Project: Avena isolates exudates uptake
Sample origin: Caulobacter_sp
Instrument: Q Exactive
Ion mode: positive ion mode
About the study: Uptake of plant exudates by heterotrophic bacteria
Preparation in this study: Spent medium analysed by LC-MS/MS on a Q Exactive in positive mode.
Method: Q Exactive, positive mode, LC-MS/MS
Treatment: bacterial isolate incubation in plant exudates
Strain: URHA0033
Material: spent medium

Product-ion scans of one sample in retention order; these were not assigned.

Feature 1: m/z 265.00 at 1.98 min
241.988 100
223.978 36
256.004 33

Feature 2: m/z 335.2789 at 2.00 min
89.061 100
195.123 81
335.280 66
133.087 62
71.087 56
85.102 56
57.071 32
177.113 14
151.097 12
107.071 10
83.086 9
141.164 8
99.117 6
103.040 6

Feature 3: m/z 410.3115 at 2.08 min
393.285 100
103.040 75
103.076 53
85.102 34
253.129 34
410.313 33
71.087 24
207.124 23
133.086 21
89.061 17
57.071 15
235.118 14
121.087 14
394.290 11

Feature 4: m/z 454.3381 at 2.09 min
103.040 100
454.339 96
437.312 75
85.102 38
71.087 36
297.156 32
147.102 31
89.061 31
103.076 26
57.071 23
133.086 20
59.050 16
229.216 14
147.066 13

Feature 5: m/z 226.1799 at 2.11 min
226.181 100
180.175 37
163.149 19
81.071 11
83.086 10
198.186 10
107.086 9
95.086 9
181.159 8
121.102 7
97.102 6
173.133 5
208.170 4
93.071 4

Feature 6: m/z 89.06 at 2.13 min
70.066 100
72.045 63
89.061 23
71.069 8

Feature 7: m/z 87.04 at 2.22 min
70.066 100
69.035 6

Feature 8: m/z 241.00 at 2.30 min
213.993 100
232.004 67
223.978 66
199.095 25
73.029 8
89.060 6
60.045 5
81.070 5

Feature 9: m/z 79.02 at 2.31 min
79.022 100
63.999 75
61.012 22
62.020 6

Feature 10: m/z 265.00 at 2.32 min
241.988 100
223.977 42
256.004 31

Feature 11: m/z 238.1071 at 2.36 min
238.108 100
89.061 11
121.065 8
72.045 7
175.076 5
220.098 4
221.155 3
133.086 3
60.045 3
136.076 3
88.040 3
193.158 1
220.133 1
149.060 1

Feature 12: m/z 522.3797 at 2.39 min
505.355 100
469.334 93
522.381 83
487.344 54
451.323 40
223.170 24
205.159 20
307.227 16
175.149 15
506.356 15
231.140 13
470.334 13
187.149 12
433.309 10

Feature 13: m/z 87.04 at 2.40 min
70.066 100

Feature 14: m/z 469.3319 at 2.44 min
469.334 100
451.323 19
191.143 10
205.159 9
233.153 7
187.149 7
223.170 7
231.139 6
183.067 6
175.149 6
203.145 5
439.323 5
159.118 5
147.118 4

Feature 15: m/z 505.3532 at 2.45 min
469.333 100
487.345 79
451.324 31
205.160 31
223.170 30
187.149 19
470.340 19
175.149 17
231.138 15
307.227 14
488.344 13
393.280 11
161.133 11
441.335 11

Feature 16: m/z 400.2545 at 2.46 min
103.040 100
383.228 20
191.092 18
163.097 9
147.066 7
249.134 7
87.045 6
209.102 5
89.060 5
59.050 4

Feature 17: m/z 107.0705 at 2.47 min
91.055 100
79.055 88
105.071 51
89.061 18

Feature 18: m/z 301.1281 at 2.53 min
119.050 100
129.055 20
69.034 16
147.065 10
165.076 9
111.045 6
301.127 5
283.117 5
265.107 5
137.060 4
83.050 4

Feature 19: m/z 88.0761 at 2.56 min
88.077 100
70.066 27
72.045 6

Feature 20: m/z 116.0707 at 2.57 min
116.071 100
98.061 28
70.066 28
71.050 25
59.050 20
88.077 16
55.055 15
84.082 4
55.019 4
69.034 2

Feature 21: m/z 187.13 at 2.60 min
187.127 100
88.022 94
81.046 16
83.087 15
105.049 4

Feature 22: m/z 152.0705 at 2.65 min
134.061 100
133.053 28
120.045 23
152.070 15
104.050 12
105.058 11
80.051 6
135.065 5
121.049 4

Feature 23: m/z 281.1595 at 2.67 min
103.040 100
147.066 30
89.061 11
265.082 8
87.045 8
119.071 7
113.060 4

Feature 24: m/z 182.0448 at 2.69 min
182.046 100
164.035 36
154.050 22
108.045 12
136.040 11
110.061 10
163.051 4
100.051 4
136.076 2
83.086 2
95.050 2
95.013 2
164.071 2

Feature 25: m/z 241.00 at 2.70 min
213.993 100
232.004 79
223.978 61
223.181 9
60.045 7
212.878 7
197.092 7
80.080 6
118.926 6
144.995 5
211.108 5
72.045 5
53.981 5

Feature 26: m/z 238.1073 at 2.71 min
72.045 100
238.108 89
107.050 18
220.098 15
102.056 11
149.060 9
190.087 8
86.061 6
202.087 6
60.045 5
121.065 4
175.076 4
74.061 4
161.060 4

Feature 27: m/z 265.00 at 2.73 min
241.988 100
223.978 41
256.004 30
99.056 12

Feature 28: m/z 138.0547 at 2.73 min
138.056 100
110.061 61
111.045 43
120.045 15
82.066 12
67.055 8
65.040 4
93.071 4
93.034 3
83.086 3
80.050 3
95.086 3

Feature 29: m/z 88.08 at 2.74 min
88.077 100
70.066 26
72.045 4

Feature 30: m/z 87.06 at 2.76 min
87.056 100
70.066 26
59.061 3

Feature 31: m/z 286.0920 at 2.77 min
286.093 100
268.081 14
184.170 9
155.058 8
166.051 4
180.066 3
220.062 2
279.786 2
86.081 2
90.128 2
60.046 1
68.099 1

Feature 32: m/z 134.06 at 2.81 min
134.061 100
74.061 51
106.066 29
91.055 16
56.051 11
116.050 11
79.055 9
104.050 5
116.071 3
109.065 2

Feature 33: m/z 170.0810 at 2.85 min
152.071 100
170.082 38
134.061 10
89.072 8
153.075 5
72.045 4

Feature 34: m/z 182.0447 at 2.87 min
182.045 100
164.035 47
154.050 30
136.040 17
108.045 10
110.061 7
163.051 6
95.014 5
165.038 2

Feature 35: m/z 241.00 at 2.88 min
213.993 100
232.004 93
223.977 48
194.120 6
60.045 5
207.068 5
136.826 4
50.043 4

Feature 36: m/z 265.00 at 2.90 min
241.988 100
223.978 42
256.004 34

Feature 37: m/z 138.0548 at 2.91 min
138.056 100
110.061 63
111.045 46
82.066 14
120.045 13
65.040 8
67.055 7
93.071 4

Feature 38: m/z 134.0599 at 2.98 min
134.061 100
74.061 48
106.066 29
91.055 15
56.051 10
116.050 9
79.055 7
104.050 5
116.071 3
105.034 2

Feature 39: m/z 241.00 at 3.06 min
213.993 100
232.004 80
223.977 61
60.045 8
110.066 7
224.129 6
168.069 6
73.030 6
230.188 5
195.041 5

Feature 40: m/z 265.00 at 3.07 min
241.988 100
223.978 44
256.004 30

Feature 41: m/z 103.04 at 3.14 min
103.040 100
59.062 62
60.065 38
58.066 13
60.059 10
84.045 9
74.061 6
68.010 5
58.987 5

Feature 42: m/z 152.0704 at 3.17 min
134.061 100
120.045 19
133.053 19
152.071 18
71.050 12
59.074 11
58.066 7
104.050 7
135.064 6
105.058 6
89.061 6
80.050 5

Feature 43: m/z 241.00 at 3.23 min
213.993 100
232.004 77
223.978 63
199.073 8
196.968 4

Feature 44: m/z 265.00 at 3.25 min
241.988 100
223.978 44
256.004 34

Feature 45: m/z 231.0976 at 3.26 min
231.098 100
81.046 26
99.056 10
126.056 4
174.077 3
84.045 2

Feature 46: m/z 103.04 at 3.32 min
103.040 100
59.061 46
60.065 33
74.061 11
60.058 9
58.066 7
62.930 5
50.998 4

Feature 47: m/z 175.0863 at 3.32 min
158.061 100
132.045 55
175.087 53
130.066 42
98.985 33
157.077 32
146.061 5
84.045 5

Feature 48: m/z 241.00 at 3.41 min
213.993 100
232.004 75
223.977 54
60.045 19
222.077 9
73.029 5
58.030 4

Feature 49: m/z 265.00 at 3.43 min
241.988 100
223.978 44
256.004 31

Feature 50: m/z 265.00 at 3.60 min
241.988 100
223.978 43
256.004 33

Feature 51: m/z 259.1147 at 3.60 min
259.116 100
241.060 2
201.109 2

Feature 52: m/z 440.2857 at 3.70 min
103.076 100
347.244 78
377.255 74
440.286 36
153.128 31
359.244 27
89.061 21
197.154 20
59.050 19
423.332 19
133.086 18
423.258 18
215.165 7
259.191 7

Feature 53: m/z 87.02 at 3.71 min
69.993 100
87.020 50
70.066 32

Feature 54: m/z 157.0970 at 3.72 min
139.087 100
107.061 37
157.098 26

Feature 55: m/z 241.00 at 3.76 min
213.993 100
232.004 68
223.978 45
60.045 7
73.029 4

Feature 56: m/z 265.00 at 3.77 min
241.988 100
223.978 43
256.004 34

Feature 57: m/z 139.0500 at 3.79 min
121.040 100
139.051 36
107.061 7
122.044 5

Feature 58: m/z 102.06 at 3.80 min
59.061 100
60.045 7
60.065 6

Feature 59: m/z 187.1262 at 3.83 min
88.022 100
187.127 94
124.038 31
83.086 18

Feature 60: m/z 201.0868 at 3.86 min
201.088 100
127.051 83
109.040 77
183.077 49
151.051 23
137.072 21
123.056 20
155.082 17
74.061 6
165.067 6
100.040 6
133.040 5
142.049 4
74.097 4
